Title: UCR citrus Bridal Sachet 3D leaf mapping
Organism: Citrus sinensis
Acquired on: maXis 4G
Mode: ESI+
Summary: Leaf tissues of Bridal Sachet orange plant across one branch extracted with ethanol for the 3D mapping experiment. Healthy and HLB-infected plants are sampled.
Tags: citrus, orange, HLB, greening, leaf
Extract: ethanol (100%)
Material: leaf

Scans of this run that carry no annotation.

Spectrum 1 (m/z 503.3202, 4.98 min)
strong (>30%): 503.320
weak (<5%): 117.092 232.013 237.212 260.131 262.135 313.129 371.103 379.096 390.051 438.250 454.340 500.382 501.303

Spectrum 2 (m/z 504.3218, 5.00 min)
strong (>30%): 504.319
medium (5-30%): 115.073 182.037 235.177 237.044 249.115 258.219 288.082 334.244 357.170 376.133 381.122 458.002 502.233

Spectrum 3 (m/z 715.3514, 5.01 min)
strong (>30%): 715.352
medium (5-30%): 241.151 301.177 331.094 373.157 493.156 499.285 553.297 713.331 713.387
weak (<5%): 264.112 415.311 546.273 595.181

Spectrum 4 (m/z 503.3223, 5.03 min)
strong (>30%): 503.323
medium (5-30%): 173.123 174.974 258.040 277.091 416.664
weak (<5%): 163.054 178.057 309.189 345.102 369.115 401.670 455.772 456.712

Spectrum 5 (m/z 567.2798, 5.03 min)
strong (>30%): 567.277
medium (5-30%): 177.123 267.217 292.126 417.047 517.287 538.138 556.191
weak (<5%): 181.070 282.995 336.052 497.607 524.920 565.238

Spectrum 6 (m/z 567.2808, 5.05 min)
strong (>30%): 567.278
medium (5-30%): 155.014 198.910 232.051 249.081 292.199 293.128 294.027 295.090 469.218 485.543 509.023 542.047 547.301

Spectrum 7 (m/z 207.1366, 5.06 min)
strong (>30%): 147.115 207.134
medium (5-30%): 93.079 105.065 107.085 131.088 145.098 159.069 161.089 167.021 178.992 179.137 189.130 190.130

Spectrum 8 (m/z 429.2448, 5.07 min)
strong (>30%): 429.246
medium (5-30%): 128.963 223.124 225.925 231.055 261.026 273.125 289.155 331.212 381.234 408.078 415.256 427.109 427.138

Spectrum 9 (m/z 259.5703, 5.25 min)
strong (>30%): 233.039
medium (5-30%): 133.099 161.013 204.019 209.008 223.065 224.046 225.068 226.050 242.050 248.281 251.035 253.059 258.048

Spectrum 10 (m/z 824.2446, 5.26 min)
strong (>30%): 425.122
medium (5-30%): 395.076 410.100 426.125 623.181
weak (<5%): 396.079 401.073 416.096 623.682

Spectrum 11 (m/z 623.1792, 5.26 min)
strong (>30%): 401.071 623.180
medium (5-30%): 373.083 402.073 409.084 416.098 424.115 431.119 593.127 616.173
weak (<5%): 387.117 392.069 400.096 410.076

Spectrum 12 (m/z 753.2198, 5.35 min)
strong (>30%): 365.104
medium (5-30%): 225.104 315.069 335.058 350.077 366.106 411.106 501.230 674.020
weak (<5%): 197.011 290.180 367.108 567.121 697.617
